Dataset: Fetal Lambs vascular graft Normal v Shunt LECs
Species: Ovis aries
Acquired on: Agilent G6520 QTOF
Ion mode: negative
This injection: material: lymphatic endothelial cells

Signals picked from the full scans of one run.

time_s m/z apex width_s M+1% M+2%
634 927.949 1.2e3 13 - -
635 952.933 2.6e3 63 - -
635 1018.914 1.8e3 42 59 -
635 924.937 1.7e3 16 - -
635 594.960 1.6e3 16 - -
635 1028.913 1.6e3 8 - -
635 913.934 1.4e3 8 - -
635 787.929 1.4e3 15 - -
635 946.923 1.4e3 13 - -
635 1100.912 1.3e3 41 - -
636 854.914 2.4e3 56 - -
636 681.955 2.2e3 63 - -
636 207.009 1.9e3 24 - -
636 763.954 1.8e3 48 - -
636 171.138 1.8e3 120 - -
636 826.910 1.8e3 8 - -
636 674.945 1.4e3 27 - -
636 809.920 1.4e3 7 - -
637 866.000 2.7e3 10 - -
637 760.927 1.8e3 15 - -
637 845.953 1.7e3 46 - -
637 247.986 1.4e3 18 - -
637 1044.887 1.3e3 9 - -
637 673.963 1.3e3 9 - -
637 678.927 1.2e3 5 - -
638 788.934 3.7e3 69 - -
638 772.925 2.1e3 13 - -
638 818.941 1.9e3 50 - -
638 868.920 1.8e3 64 - -
638 871.940 1.5e3 39 - -
638 932.919 1.5e3 8 - -
638 1020.928 1.5e3 43 - -
638 900.921 1.4e3 20 - -
638 188.941 1.4e3 34 - -
638 1120.933 1.3e3 22 - -
639 984.995 2.5e3 47 - -
639 938.927 2.0e3 5 - -
639 780.001 1.6e3 59 - -
639 744.923 1.6e3 36 - -
639 697.974 1.4e3 10 - -
